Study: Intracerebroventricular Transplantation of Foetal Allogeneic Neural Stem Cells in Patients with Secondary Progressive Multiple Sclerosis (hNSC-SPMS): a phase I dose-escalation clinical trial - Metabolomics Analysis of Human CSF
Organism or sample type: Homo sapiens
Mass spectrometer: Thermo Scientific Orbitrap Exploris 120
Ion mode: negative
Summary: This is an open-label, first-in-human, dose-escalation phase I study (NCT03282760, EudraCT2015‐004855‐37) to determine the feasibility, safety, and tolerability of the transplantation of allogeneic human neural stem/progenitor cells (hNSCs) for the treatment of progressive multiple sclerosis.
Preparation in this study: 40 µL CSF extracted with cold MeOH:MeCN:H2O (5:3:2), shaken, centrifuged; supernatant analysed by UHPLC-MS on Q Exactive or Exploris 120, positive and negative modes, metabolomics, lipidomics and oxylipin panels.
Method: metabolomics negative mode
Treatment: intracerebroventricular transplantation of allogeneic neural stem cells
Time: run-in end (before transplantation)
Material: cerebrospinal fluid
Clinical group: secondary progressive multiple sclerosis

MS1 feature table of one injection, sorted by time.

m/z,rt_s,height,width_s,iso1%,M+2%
575.0702,153,1.4e6,1,39,50
567.0883,153,1.4e6,1,51,30
557.0595,153,1.2e6,1,38,52
602.0892,153,5.8e5,1,32,-
659.0814,153,5.7e5,1,47,32
761.3285,153,2.6e5,1,-,-
657.0295,153,2.4e5,1,-,-
368.2656,153,2.3e5,6,-,-
645.0662,153,2.3e5,1,-,-
716.9963,153,2.2e5,1,-,-
805.1039,153,1.8e5,3,-,-
509.0100,153,1.7e5,1,-,-
539.0937,153,1.4e5,1,-,-
129.0557,153,1.4e5,5,-,-
613.5596,153,1.0e5,2,-,-
876.5062,153,9.3e4,6,-,-
66.0098,153,8.7e4,1,-,-
597.0979,153,7.4e4,2,-,-
80.0016,153,7.0e4,3,-,-
285.0832,153,6.4e4,3,-,-
213.1860,153,1.0e6,1,14,-
543.4815,153,3.0e5,1,34,-
819.5951,153,1.5e5,4,35,-
830.5919,153,1.1e5,7,-,-
404.2927,153,8.9e4,3,-,-
579.3573,153,8.2e4,2,-,-
659.0270,153,3.7e5,2,56,42
652.0862,153,2.7e5,1,55,-
266.1513,153,7.8e4,6,-,-
510.0596,154,8.7e5,1,31,24
649.0891,154,7.3e5,1,61,-
487.0341,154,5.8e5,1,25,-
227.0045,154,2.7e5,1,-,-
787.0513,154,2.5e5,1,46,-
451.0572,154,2.5e5,1,-,-
786.0551,154,1.7e5,1,-,-
526.0591,154,1.6e5,1,-,-
537.0958,154,1.1e5,1,-,-
731.0476,154,8.6e4,2,-,-
226.0073,154,3.5e5,1,-,-
785.0536,154,2.0e5,1,-,-
723.1077,154,1.6e5,1,-,-
94.9808,154,1.6e5,9,-,-
128.0353,154,1.3e5,2,-,-
553.1090,154,1.1e6,1,31,-
671.0450,154,8.8e5,1,-,-
673.0433,154,4.9e5,1,-,-
377.0037,154,3.8e5,1,-,-
201.9575,154,1.5e5,9,-,-
451.0408,154,4.0e5,1,-,-
545.0625,154,2.7e5,1,-,-
535.0985,154,2.4e5,1,-,-
300.0259,155,9.4e5,2,-,-
150.0092,155,8.5e5,2,-,-
211.0464,155,8.3e5,2,-,-
227.0219,155,8.1e5,1,-,-
155.0017,155,7.7e5,2,-,-
671.0998,155,7.0e5,3,-,-
359.0475,155,5.7e5,2,-,-
729.0823,155,5.5e5,1,-,-
818.5915,155,4.9e5,3,-,-
551.1474,155,3.4e5,1,-,-
611.3836,155,3.1e5,2,-,-
301.0234,155,2.9e5,3,-,-
114.9493,155,2.1e5,18,-,-
534.3543,155,1.9e5,3,-,-
433.0664,155,1.8e5,2,-,-
241.0392,155,1.3e6,2,-,-
91.0211,155,1.0e6,2,-,-
226.0615,155,8.7e5,1,-,-
803.1056,155,5.4e5,2,-,-
74.9908,155,4.8e5,1,-,-
74.9900,155,3.9e5,2,-,-
299.0988,155,3.7e5,2,-,-
156.9447,155,3.4e5,14,-,-
242.0382,155,3.0e5,2,-,-
943.1847,155,2.0e5,4,-,-
844.6071,155,4.7e5,6,-,-
136.8632,155,4.5e5,8,-,-
897.1855,155,3.2e5,2,66,-
293.1793,155,1.8e5,4,-,-
325.1844,155,1.1e6,12,-,-
543.4817,155,7.4e5,1,-,-
297.1530,155,7.3e5,2,-,-
265.1479,155,5.5e5,16,-,-
595.1015,155,5.4e5,2,-,-
533.3517,155,4.8e5,2,-,-
297.2435,155,3.6e5,2,-,-
473.3853,155,3.3e5,3,-,-
896.1848,155,3.2e5,3,-,-
433.0121,155,2.8e5,1,-,-
585.5283,155,2.4e5,1,-,-
537.3838,155,1.5e5,1,-,-
676.1078,156,6.5e5,1,-,-
587.3393,156,4.5e5,2,-,-
275.0543,156,2.4e5,3,-,-
470.2610,156,2.3e5,2,-,-
366.2210,156,2.1e5,2,-,-
953.1230,156,2.0e5,3,78,-
951.1241,156,2.0e5,1,-,-
367.2618,156,1.3e6,12,25,-
136.8632,156,4.0e5,7,-,-
441.2629,156,3.3e5,1,-,-
945.1830,156,2.0e5,3,58,-
617.4820,156,1.4e5,2,-,-
93.0207,156,1.1e5,2,-,-
536.3809,156,2.2e5,2,-,-
375.0421,156,1.6e5,2,-,-
135.8948,156,1.5e5,2,-,-
648.1278,156,1.0e5,2,-,-
709.0556,156,1.0e5,4,67,-
645.1306,157,2.0e5,3,54,-
520.1038,157,1.7e5,2,-,-
525.2011,157,1.6e5,2,-,-
669.1753,157,1.5e5,2,62,-
944.1849,157,1.5e5,3,-,-
579.0705,157,1.3e5,2,-,-
557.0596,157,1.2e5,2,-,-
129.0193,157,9.3e4,2,-,-
729.1779,157,8.7e4,3,-,-
351.0521,157,8.6e4,4,-,-
953.1770,157,8.2e4,4,-,-
513.0877,157,8.9e5,1,43,64
537.1322,157,5.1e5,1,42,-
387.0608,157,3.6e5,1,-,-
477.1106,157,3.0e5,1,-,-
655.4216,157,2.6e5,1,-,-
659.0269,157,2.1e5,3,-,-
785.0536,157,2.0e5,2,-,-
892.6068,157,9.9e4,1,-,-
674.1282,157,3.7e5,1,-,-
519.1036,157,3.0e5,3,-,-
787.0512,157,1.5e5,1,-,-
357.0503,157,1.3e5,2,-,-
569.4973,157,1.1e5,1,-,-
655.0506,157,1.1e5,3,-,-
391.2890,157,9.3e4,3,-,-
168.9893,157,7.7e4,4,-,-
110.9758,157,7.0e4,3,-,-
135.0425,157,6.5e4,4,-,-
372.0648,157,1.1e6,1,8,10
373.0628,157,9.2e5,1,11,-
616.1048,157,7.4e5,2,54,39
357.0138,157,7.4e5,2,20,21
389.0766,157,6.4e5,1,21,-
298.0464,157,5.8e5,1,-,-
65.0145,157,4.9e5,5,-,-
600.1099,157,3.8e5,2,57,35
507.0853,157,3.2e5,1,-,-
167.0201,157,3.1e5,1,-,-
671.0450,157,2.3e5,2,54,53
377.0039,157,2.2e5,2,-,-
375.0244,157,2.1e5,2,-,-
277.2174,157,1.8e5,1,-,-
160.9375,157,1.7e5,8,-,-
676.1268,157,1.6e5,1,-,-
372.2940,157,1.5e5,2,-,-
509.0644,157,1.4e5,1,-,-
723.1073,157,1.2e5,1,-,-
318.9799,157,9.5e4,1,-,-
493.0695,157,7.8e4,2,-,-
778.5606,157,7.5e4,2,-,-
128.9330,157,7.0e4,3,-,-
553.1091,158,4.3e5,2,37,31
581.1040,158,2.2e5,2,47,-
377.2992,158,2.0e5,4,-,-
349.0551,158,1.5e5,7,-,-
403.3063,158,7.7e4,4,-,-
408.2682,158,7.5e4,3,-,-
311.9814,158,7.2e4,2,-,-
391.0194,158,5.8e5,2,35,25
449.0436,158,5.8e5,2,25,28
676.1080,158,4.3e5,1,43,29
595.1014,158,3.9e5,2,50,52
467.1235,158,2.3e5,2,-,-
366.2221,158,1.8e5,2,-,-
433.0120,158,1.8e5,2,-,-
806.1055,158,1.6e5,4,-,-
732.0485,158,1.4e5,1,-,-
275.0364,158,8.6e4,4,-,-
725.0870,158,1.3e6,1,62,72
753.2265,158,2.6e5,1,-,-
613.0758,158,2.5e5,2,49,32
671.2681,158,2.3e5,1,-,-
327.2330,158,1.9e5,1,-,-
535.0984,158,1.1e5,2,-,-
459.3326,158,7.0e4,2,-,-
83.0251,158,6.6e4,1,-,-
695.3121,158,1.2e6,1,42,-
681.2962,158,3.1e5,1,37,-
808.0470,158,9.2e4,2,-,-
930.1331,159,3.8e5,8,-,-
537.1141,159,1.5e5,2,-,-
786.1093,159,1.2e5,4,-,-
126.9359,159,9.8e4,5,-,-
227.0148,159,7.1e4,1,-,-
239.2016,159,1.3e6,1,16,-
805.1046,159,3.1e5,5,-,-
569.4971,159,1.5e5,1,-,-
956.1511,159,1.4e5,6,-,-
93.0205,159,9.1e4,1,-,-
959.1495,159,8.1e4,2,-,-
611.1333,159,1.4e5,1,-,-
647.1097,159,1.3e6,1,55,62
861.0749,159,7.2e5,4,-,-
674.1285,159,4.5e5,1,59,45
299.0441,159,3.5e5,2,-,-
315.0578,159,3.3e5,1,-,-
657.1385,159,3.2e5,1,53,-
819.1367,159,2.6e5,1,59,-
298.0508,159,1.6e5,4,-,-
171.1391,159,1.1e5,6,-,-
387.2752,159,9.9e4,5,-,-
786.1443,159,9.4e4,3,-,-
291.2000,159,8.0e4,2,-,-
537.1321,160,8.1e5,1,39,-
803.1068,160,5.2e5,6,68,-
863.0738,160,4.9e5,4,52,23
929.1326,160,4.3e5,6,-,-
931.1308,160,4.0e5,8,69,43
445.0848,160,2.3e5,5,-,-
418.3441,160,1.5e5,7,-,-
523.1163,160,1.3e5,1,-,-
957.1518,160,9.9e4,4,-,-
725.0871,160,1.4e6,1,51,76
375.2756,160,6.1e5,1,27,-
513.0877,160,4.5e5,1,33,57
752.1061,160,2.8e5,1,73,43
730.0860,160,1.7e5,1,38,-
809.0436,160,1.1e5,1,-,-
598.0811,160,8.1e4,2,-,-
635.0547,160,6.4e4,2,-,-
389.0578,160,3.0e5,1,-,-
477.1108,160,2.4e5,1,-,-
199.0070,160,7.0e4,5,-,-
789.0349,161,7.1e5,2,60,46
862.0754,161,5.7e5,5,-,-
810.1320,161,2.1e5,4,53,-
403.3248,161,1.3e5,11,-,-
298.1564,161,1.2e5,12,-,-
391.3060,161,1.3e6,12,-,-
358.1037,161,7.2e5,2,17,-
216.8538,161,7.1e5,32,-,-
659.0272,161,5.8e5,1,49,29
339.1999,161,5.4e5,20,23,-
221.1215,161,5.3e5,11,-,-
99.9257,161,4.6e5,16,-,-
88.0040,161,3.9e5,2,-,-
275.0544,161,3.8e5,2,-,-
103.0401,161,3.5e5,2,-,-
792.5759,161,3.2e5,6,-,-
128.0353,161,3.1e5,1,-,-
326.1877,161,2.1e5,5,-,-
786.0540,161,2.0e5,2,-,-
317.0371,161,2.0e5,1,-,-
819.5950,161,2.0e5,3,-,-
100.9336,161,2.0e5,4,-,-
143.9914,161,1.9e5,1,-,-
750.0771,161,1.7e5,1,-,-
130.9573,161,1.6e5,1,-,-
581.0501,161,1.4e5,2,-,-
283.0670,161,1.4e5,1,-,-
428.3383,161,1.3e5,2,-,-
408.9979,161,1.3e5,1,-,-
160.0377,161,1.2e5,4,-,-
594.3756,161,1.1e5,3,-,-
160.9433,161,1.1e5,4,-,-
669.1205,161,9.8e4,3,-,-
179.0350,161,9.2e4,5,-,-
83.0251,161,8.1e4,2,-,-
173.0819,161,6.6e4,2,-,-
374.1168,161,1.2e6,2,25,-
239.0776,161,1.1e6,2,-,-
624.2061,161,1.1e6,1,51,20
227.2016,161,1.0e6,2,-,-
468.2899,161,7.8e5,1,14,-
255.2330,161,6.9e5,12,21,-
407.2655,161,6.1e5,2,18,-
283.2643,161,6.0e5,7,32,-
315.0930,161,5.6e5,2,-,-
281.0702,161,5.5e5,2,-,-
521.1372,161,5.2e5,2,47,-
593.1769,161,4.6e5,1,43,-
127.0013,161,4.5e5,2,-,-
129.0557,161,3.6e5,1,-,-
94.9807,161,3.3e5,2,-,-
149.0608,161,2.7e5,2,-,-
101.0244,161,2.5e5,2,-,-
785.0536,161,2.5e5,2,-,-
165.0194,161,2.3e5,2,-,-
161.0455,161,2.3e5,8,-,-
167.0201,161,2.2e5,3,-,-
465.3073,161,2.2e5,3,-,-
161.9136,161,1.7e5,2,-,-
825.1424,161,1.7e5,1,-,-
655.0684,161,1.7e5,2,-,-
156.9123,161,1.6e5,3,-,-
121.0295,161,1.6e5,2,-,-
749.0770,161,1.6e5,1,-,-
285.0832,161,1.5e5,3,-,-
134.0473,161,1.5e5,2,-,-
171.1027,161,1.4e5,3,-,-
257.1758,161,1.3e5,2,-,-
241.2173,161,1.3e5,2,-,-
187.0976,161,1.2e5,1,-,-
179.0561,161,1.2e5,2,-,-
157.1234,161,1.1e5,11,-,-
277.0513,161,1.1e5,2,-,-
89.0421,161,1.1e5,2,-,-
215.0328,161,1.1e5,2,-,-
159.0664,161,1.1e5,1,-,-
156.9909,161,1.1e5,2,-,-
365.0882,161,1.0e5,2,-,-
711.0520,161,9.4e4,2,-,-
198.9316,161,8.4e4,3,-,-
892.6073,161,8.3e4,7,-,-
613.5597,161,7.6e4,4,-,-
127.8974,161,7.6e4,5,-,-
474.3879,161,7.4e4,4,-,-
731.0665,161,7.7e5,2,72,51
375.1141,161,4.0e5,2,-,-
787.0516,161,3.0e5,1,-,-
391.1252,161,2.6e5,1,-,-
845.6106,161,2.3e5,4,39,-
163.0401,161,2.1e5,2,-,-
93.0206,161,1.5e5,4,-,-
281.2487,161,1.4e5,3,-,-
240.0772,161,1.4e5,2,-,-
277.1844,161,1.2e5,4,-,-
778.5603,161,1.1e5,4,-,-
589.3359,161,6.6e4,2,-,-
87.0088,162,2.6e5,6,-,-
507.0309,162,1.7e5,2,-,-
383.1567,162,1.4e5,2,-,-
71.0139,162,9.7e4,10,-,-
135.0430,162,8.8e4,2,-,-
431.0872,162,5.2e5,2,-,-
588.1071,162,1.3e5,1,-,-
282.9951,162,8.7e4,2,-,-
300.0257,162,1.1e6,1,10,-
372.0648,162,1.1e6,1,-,-
373.0628,162,9.2e5,1,15,-
389.0766,162,5.0e5,3,-,-
298.0464,162,3.8e5,1,-,-
463.0589,162,3.8e5,1,-,-
524.1117,162,3.2e5,1,-,-
431.0326,162,2.8e5,4,-,-
449.0434,162,1.9e5,2,-,-
432.0327,162,1.6e5,2,-,-
138.8601,162,1.1e5,4,-,-
391.0734,162,1.1e5,2,-,-
359.0473,162,7.3e4,4,-,-
850.4906,162,7.2e4,4,-,-
884.1116,162,6.7e4,2,-,-
821.1166,162,8.2e5,3,76,64
857.0928,162,6.2e5,3,74,87
595.1017,162,2.0e5,2,50,-
647.1095,162,1.4e5,3,65,-
720.1495,162,1.0e5,1,-,-
842.5911,162,1.0e5,1,-,-
876.5060,162,8.5e4,4,-,-
433.0298,162,8.3e4,4,-,-
535.4131,162,8.1e4,2,-,-
789.0351,163,8.7e5,1,74,46
523.0622,163,2.7e5,2,38,46
597.0808,163,2.3e5,2,48,-
649.0888,163,1.6e5,2,59,70
521.0828,163,1.0e6,2,34,30
600.0605,163,7.9e4,1,-,-
367.2698,163,7.1e4,4,-,-
113.9890,163,6.7e4,4,-,-
141.0169,164,1.1e6,5,-,-
248.0799,164,3.7e5,12,-,-
609.1535,164,2.0e5,4,47,-
433.3171,164,9.3e4,2,-,-
611.3293,164,7.7e4,4,-,-
519.1036,164,1.3e6,5,42,-
645.1303,164,3.8e5,4,50,70
520.3934,164,1.9e5,7,-,-
329.2883,164,1.5e5,5,-,-
374.0446,164,1.2e5,3,-,-
331.1587,164,1.2e5,1,-,-
672.1491,164,1.1e5,4,-,-
522.1012,164,9.9e4,3,-,-
649.1067,164,9.7e4,2,-,-
403.3063,164,8.3e4,2,-,-
779.5660,164,8.1e4,3,-,-
485.2709,164,7.5e4,2,-,-
187.0976,164,7.0e4,2,-,-
207.1058,164,6.5e4,3,-,-
463.3278,164,6.4e5,1,22,-
351.2307,164,5.1e5,1,22,37
361.2595,164,4.8e5,1,16,-
701.5941,164,2.5e5,2,53,-
449.3120,164,1.8e5,2,-,-
657.1023,164,1.6e5,1,-,-
793.5790,164,1.6e5,7,-,-
635.4746,164,1.1e5,1,-,-
820.5629,164,8.6e4,4,-,-
65.0145,164,5.5e5,5,-,-
